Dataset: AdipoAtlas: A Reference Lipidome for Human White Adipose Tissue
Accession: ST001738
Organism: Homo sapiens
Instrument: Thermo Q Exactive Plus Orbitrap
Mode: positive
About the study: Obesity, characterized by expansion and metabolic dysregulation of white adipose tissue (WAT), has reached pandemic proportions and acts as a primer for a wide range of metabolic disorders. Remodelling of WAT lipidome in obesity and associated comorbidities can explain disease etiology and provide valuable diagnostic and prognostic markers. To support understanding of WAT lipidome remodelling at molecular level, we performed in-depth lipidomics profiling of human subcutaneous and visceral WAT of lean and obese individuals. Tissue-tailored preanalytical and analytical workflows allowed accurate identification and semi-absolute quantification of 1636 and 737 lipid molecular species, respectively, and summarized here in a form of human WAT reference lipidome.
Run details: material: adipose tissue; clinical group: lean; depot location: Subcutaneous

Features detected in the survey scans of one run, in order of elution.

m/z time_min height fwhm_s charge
184.065 4.73 2.6e5 83 -
316.962 4.73 2.6e5 77 -
165.966 4.73 2.3e5 96 -
160.987 4.74 3.0e5 28 -
256.965 4.77 5.7e5 96 -
163.969 4.77 3.8e5 92 -
202.994 4.78 2.4e6 181 -
733.482 4.78 1.2e6 46 -
235.013 4.78 7.0e5 89 -
537.275 4.78 5.8e5 9 1
748.501 4.78 2.6e5 23 -
240.066 4.78 2.4e5 19 -
205.048 4.78 2.4e5 77 -
356.991 4.78 2.3e5 26 -
206.992 4.78 2.2e5 60 -
455.260 4.78 1.5e6 10 1
698.457 4.78 1.1e6 47 -
167.049 4.78 7.6e5 98 -
315.964 4.78 7.2e5 111 -
515.293 4.78 7.1e5 11 1
392.749 4.78 6.9e5 11 2
784.490 4.78 6.2e5 12 1
403.740 4.78 4.3e5 14 -
868.512 4.78 4.1e5 12 1
174.957 4.78 3.3e5 102 -
323.040 4.78 2.8e5 21 -
201.002 4.78 2.7e5 58 -
798.470 4.78 2.4e5 49 -
448.228 4.79 2.3e5 4 -
151.098 4.80 9.5e5 3 -
153.114 4.80 8.2e5 3 -
163.098 4.80 5.7e5 7 -
165.114 4.80 5.4e5 6 -
214.084 4.80 4.9e5 11 -
434.760 4.80 4.8e5 11 -
178.109 4.80 4.7e5 2 -
167.129 4.80 2.6e5 5 -
664.116 4.80 2.5e5 12 3
292.948 4.80 2.4e5 56 -
160.971 4.81 4.2e5 120 -
162.006 4.81 3.8e5 101 -
445.751 4.82 6.7e5 13 2
274.975 4.82 4.9e5 84 -
316.002 4.82 3.8e5 92 -
175.976 4.82 2.6e5 99 -
151.098 4.84 7.5e5 3 -
183.077 4.84 2.9e5 36 -
584.401 4.85 2.1e6 6 1
300.024 4.85 4.1e5 101 -
444.777 4.85 2.5e5 11 -
361.245 4.85 1.3e6 13 1
205.039 4.85 3.1e5 88 -
317.960 4.85 3.1e5 94 -
245.188 4.86 7.6e5 7 2
214.095 4.86 4.4e5 9 -
683.438 4.86 2.5e5 16 -
201.002 4.86 2.4e5 6 -
302.196 4.87 6.9e5 12 -
202.014 4.87 4.6e5 90 -
589.356 4.87 3.8e5 7 1
198.997 4.87 2.4e5 17 -
155.154 4.88 1.7e6 5 1
720.470 4.90 1.1e6 47 -
185.059 4.90 5.6e5 103 -
399.748 4.91 5.5e5 9 2
532.315 4.91 3.3e5 44 -
217.050 4.92 1.9e6 6 -
203.070 4.93 3.3e5 104 -
399.247 4.94 1.5e6 11 -
256.191 4.94 3.6e5 8 -
333.214 4.95 7.3e5 15 -
721.944 4.95 4.4e5 38 -
201.976 4.95 3.9e5 104 -
153.114 4.97 4.7e5 5 -
163.098 4.97 3.1e5 7 -
165.114 4.97 3.1e5 6 -
314.342 4.97 2.7e5 10 -
214.084 4.98 4.3e5 10 -
353.084 4.98 2.9e5 111 -
720.971 4.99 4.4e5 42 -
191.980 4.99 2.5e5 121 -
722.446 5.00 2.8e5 41 -
232.120 5.02 4.1e5 93 -
217.050 5.03 1.9e6 20 -
324.207 5.04 3.0e5 177 1
755.495 5.05 1.0e6 48 -
783.524 5.05 2.2e5 8 -
297.991 5.06 9.3e5 97 -
734.485 5.06 5.4e5 45 -
184.003 5.06 5.1e5 89 -
222.055 5.06 4.3e5 3 -
166.054 5.06 3.3e5 106 -
724.422 5.06 2.7e5 42 -
339.018 5.06 2.5e5 10 -
201.002 5.06 2.4e5 38 -
770.514 5.06 2.4e5 33 -
485.656 5.08 2.3e5 31 -
649.441 5.10 2.3e5 8 -
770.013 5.12 3.6e5 38 -
430.265 5.14 1.4e6 52 -
